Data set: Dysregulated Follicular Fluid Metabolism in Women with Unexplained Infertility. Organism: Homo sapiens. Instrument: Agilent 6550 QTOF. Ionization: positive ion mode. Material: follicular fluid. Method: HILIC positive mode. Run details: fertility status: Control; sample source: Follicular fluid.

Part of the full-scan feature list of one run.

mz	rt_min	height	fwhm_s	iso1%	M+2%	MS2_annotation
295.130	7.08	1.3e4	76	19	-
137.025	7.08	1.3e4	66	-	-
135.010	7.08	1.2e4	48	-	-
309.149	7.08	1.2e4	33	-	-
537.530	7.08	1.1e4	56	40	-
130.095	7.08	1.1e4	22	-	-
415.208	7.13	2.2e4	56	-	-
280.136	7.13	1.9e4	18	-	-
262.126	7.13	1.9e4	14	-	-
263.104	7.13	1.5e4	76	-	-
252.143	7.19	5.0e4	17	-	-
104.106	7.19	2.3e4	13	-	-
111.044	7.19	1.0e4	87	-	-
413.215	7.25	4.9e4	15	-	-
385.207	7.25	3.5e4	11	-	-
503.197	7.30	1.3e4	13	21	-
239.107	7.38	1.2e7	21	14	6
477.202	7.38	5.6e6	21	20	10	C16H37N4O8S2+
715.300	7.38	5.4e5	17	30	17
953.397	7.38	3.6e5	13	42	22
221.094	7.38	8.0e4	21	11	-	C8H17N2O3S+
131.117	7.38	3.2e4	17	8	-
953.897	7.38	2.6e4	13	53	-
195.078	7.38	1.6e4	21	-	-
237.088	7.38	1.6e4	17	-	-
152.036	7.38	1.1e4	17	-	-
499.184	7.47	5.0e5	24	18	9
515.156	7.47	2.1e4	21	-	-
740.280	7.47	1.5e4	17	-	-
753.252	7.47	1.3e4	17	-	-
261.087	7.54	7.8e5	16	9	4
450.190	7.54	1.1e5	15	20	9
277.060	7.54	7.4e4	16	10	11
413.214	7.54	7.4e4	15	19	-
385.209	7.54	2.8e4	15	17	-
521.226	7.54	2.4e4	15	-	-
521.164	7.54	1.6e4	11	-	-
847.372	7.54	1.2e4	18	47	-
351.203	7.59	6.4e4	15	-	-
473.156	7.59	3.4e4	15	22	-
283.067	7.59	2.9e4	18	-	-
369.214	7.59	2.6e4	35	-	-
460.235	7.59	2.2e4	195	-	-
308.161	7.59	2.2e4	549	-	-
440.249	7.59	1.9e4	63	-	-
452.249	7.59	1.6e4	597	-	-
338.170	7.59	1.4e4	608	-	-
383.229	7.59	1.3e4	67	-	-
281.149	7.59	1.3e4	604	-	-
324.192	7.59	1.2e4	63	-	-
266.105	7.59	1.2e4	60	-	-
511.287	7.59	1.1e4	38	28	-
454.265	7.59	1.1e4	553	34	-
466.264	7.59	1.0e4	600	-	-
175.117	7.65	1.5e5	38	8	-
223.073	7.65	3.8e4	31	9	-
245.055	7.65	1.5e4	27	-	-
113.106	7.65	1.4e4	181	-	-
379.198	7.65	1.3e4	604	-	-
322.176	7.71	1.8e4	589	-	-
280.136	7.71	1.1e4	649	-	-
266.119	7.77	1.9e4	34	20	-
372.183	7.77	1.7e4	206	-	-
609.275	7.83	3.0e4	192	37	-	C33H41N2O9+
601.350	7.83	9.7e3	41	38	-
663.447	7.89	1.5e4	132	56	14	C42H64O4P+
573.319	7.89	1.1e4	41	35	-
218.082	7.99	1.1e4	34	-	-
262.070	8.05	2.2e4	27	-	-
831.434	8.11	2.7e4	14	-	-
298.147	8.11	1.4e4	607	-	-
218.112	8.23	1.8e6	18	8	2
240.094	8.23	5.2e5	14	9	3
201.086	8.23	2.2e5	14	9	-	C8H13N2O4+
147.075	8.23	1.8e5	18	-	-	C5H11N2O3+
130.048	8.23	1.8e5	18	-	-
435.218	8.23	1.0e5	11	18	-
184.059	8.23	5.0e4	14	-	-	C8H10NO4+
200.101	8.23	2.8e4	14	-	-
256.067	8.23	2.2e4	14	-	-
395.228	8.23	1.5e4	600	-	-
183.075	8.23	1.3e4	14	-	-
185.138	8.23	1.1e4	222	-	-
456.209	8.23	1.0e4	14	-	-
262.071	8.28	4.0e4	62	12	-
393.213	8.28	1.0e4	597	-	-
240.124	8.35	3.4e4	593	-	-
156.075	8.47	6.3e4	108	9	-	C6H9N3O2 [M+H]+
110.070	8.53	4.4e4	108	-	-
333.106	8.90	2.1e4	604	-	-
252.158	8.90	1.5e4	112	-	-
250.985	9.33	4.9e4	73	-	-
455.115	9.52	1.1e5	169	21	9
361.092	9.52	5.7e4	25	25	10
454.118	9.52	2.1e4	209	-	-
432.149	9.52	1.9e4	377	27	11
360.095	9.52	1.4e4	25	-	-
338.339	9.52	1.3e4	161	27	-
515.316	9.57	1.0e4	25	37	-
204.067	9.69	8.5e4	548	12	-
